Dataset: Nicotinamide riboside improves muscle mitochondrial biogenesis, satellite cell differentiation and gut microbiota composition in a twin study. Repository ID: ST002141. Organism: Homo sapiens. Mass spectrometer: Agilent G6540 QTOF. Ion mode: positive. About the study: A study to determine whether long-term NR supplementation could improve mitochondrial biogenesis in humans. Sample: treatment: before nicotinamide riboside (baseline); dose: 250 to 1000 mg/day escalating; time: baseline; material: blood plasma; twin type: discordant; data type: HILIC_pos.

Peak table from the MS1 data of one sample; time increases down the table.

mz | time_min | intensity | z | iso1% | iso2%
994.098 | 3.56 | 6.8e2 | - | - | -
187.071 | 3.56 | 6.7e2 | - | - | -
542.513 | 3.56 | 5.9e2 | - | - | -
1010.070 | 3.56 | 5.9e2 | - | - | -
282.278 | 3.56 | 5.5e2 | - | - | -
615.092 | 3.56 | 5.2e2 | - | - | -
694.371 | 3.56 | 4.8e2 | - | - | -
265.980 | 3.56 | 4.6e2 | - | - | -
760.580 | 3.56 | 4.4e2 | - | - | -
989.137 | 3.56 | 4.1e2 | - | - | -
1002.082 | 3.56 | 3.8e2 | - | - | -
496.340 | 3.57 | 2.2e3 | - | - | -
244.191 | 3.57 | 1.4e3 | - | - | -
116.891 | 3.57 | 1.2e3 | - | - | -
758.569 | 3.57 | 9.7e2 | - | - | -
322.961 | 3.57 | 9.7e2 | - | - | -
992.097 | 3.57 | 8.2e2 | - | - | -
226.178 | 3.57 | 7.6e2 | - | - | -
370.877 | 3.57 | 7.0e2 | - | - | -
239.082 | 3.57 | 6.6e2 | - | - | -
990.097 | 3.57 | 6.4e2 | - | - | -
219.067 | 3.57 | 5.5e2 | - | - | -
217.002 | 3.57 | 5.5e2 | - | - | -
768.305 | 3.57 | 4.9e2 | - | - | -
672.527 | 3.57 | 4.8e2 | - | - | -
557.443 | 3.57 | 4.8e2 | - | - | -
101.059 | 3.57 | 4.4e2 | - | - | -
449.108 | 3.57 | 3.8e2 | - | - | -
337.142 | 3.58 | 2.3e3 | - | - | -
376.297 | 3.58 | 1.6e3 | - | - | -
527.434 | 3.58 | 1.5e3 | - | - | -
225.034 | 3.58 | 1.3e3 | - | - | -
470.577 | 3.58 | 9.3e2 | - | - | -
322.713 | 3.58 | 9.1e2 | - | - | -
320.963 | 3.58 | 6.9e2 | - | - | -
409.372 | 3.58 | 6.7e2 | - | - | -
266.221 | 3.58 | 5.9e2 | - | - | -
290.905 | 3.58 | 5.6e2 | - | - | -
974.125 | 3.58 | 4.5e2 | - | - | -
622.437 | 3.58 | 4.0e2 | - | - | -
